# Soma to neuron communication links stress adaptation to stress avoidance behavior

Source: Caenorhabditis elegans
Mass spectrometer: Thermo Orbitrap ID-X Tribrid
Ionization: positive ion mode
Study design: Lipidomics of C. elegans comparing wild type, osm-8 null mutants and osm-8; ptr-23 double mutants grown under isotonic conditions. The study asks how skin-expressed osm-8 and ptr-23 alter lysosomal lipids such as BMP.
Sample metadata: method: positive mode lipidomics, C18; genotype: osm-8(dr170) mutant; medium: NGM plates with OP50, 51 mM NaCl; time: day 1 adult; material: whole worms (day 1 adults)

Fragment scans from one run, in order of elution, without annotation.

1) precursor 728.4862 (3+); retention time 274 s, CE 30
184.0732:100 476.3168:29 202.1075:21 628.7553:21 184.1693:21 868.5520:18 476.8191:18 375.7677:18 628.4147:17 728.4866:16 617.9022:16 1001.1335:15 1151.7261:15 1002.1341:15 629.0888:14 1001.6440:14 517.3580:13 285.1833:13 334.7280:12 485.2834:11 618.4058:11 869.5598:10

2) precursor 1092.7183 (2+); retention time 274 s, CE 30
1092.7296:100 184.1695:37 385.2689:25 942.6280:19 166.1588:16 942.1256:15 2002.2689:15 285.1807:14 1719.0707:12 1718.1201:12 901.0886:11 668.4378:11 202.1079:11 302.1957:11 901.5887:10 467.3444:9 2001.2738:9 284.1856:9 902.0829:9 1435.9196:8 759.4949:8 943.1315:8

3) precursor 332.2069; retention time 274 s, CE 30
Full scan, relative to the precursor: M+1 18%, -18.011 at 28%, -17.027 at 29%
88.1120:100 169.0872:91 107.0854:68 255.1230:66 176.0721:56

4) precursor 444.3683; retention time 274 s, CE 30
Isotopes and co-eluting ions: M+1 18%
59.0603:100 88.1118:95 138.8927:47 409.9852:45 349.1504:44

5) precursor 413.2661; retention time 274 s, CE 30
413.2629:100 301.1407:32 225.3535:22 163.7805:19 123.1179:17 111.6654:16

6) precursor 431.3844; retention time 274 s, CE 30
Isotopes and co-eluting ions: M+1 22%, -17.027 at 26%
88.1123:100 59.0605:97 56.9791:38 205.0809:36

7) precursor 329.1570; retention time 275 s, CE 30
50.0146:100 65.9742:99 104.9745:88 85.9833:84

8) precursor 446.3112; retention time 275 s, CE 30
88.1118:100 102.1277:48 446.3134:37 228.1904:35 244.2518:29 347.3064:28

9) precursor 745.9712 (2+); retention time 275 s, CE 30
184.0733:100 745.9749:19 533.3376:9 185.0776:8 442.3487:8 291.4271:8 656.7244:7 427.2834:7 434.8275:6 442.4333:6

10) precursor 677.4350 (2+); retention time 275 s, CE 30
658.9458:100 659.4467:64 659.9455:26 184.0730:21 1151.7332:20 166.1586:16 367.2596:10 1133.7249:9 1152.7314:9 868.5496:7 284.1870:7 202.1078:6 567.3679:6 1134.7260:5 476.3188:5 768.4698:4 850.5521:4 485.2841:4

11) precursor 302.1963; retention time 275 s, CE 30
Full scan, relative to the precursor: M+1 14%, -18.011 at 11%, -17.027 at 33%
77.1104:100

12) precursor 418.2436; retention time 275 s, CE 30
88.1120:100 362.1875:50 97.0649:46 221.0167:33 259.9632:31
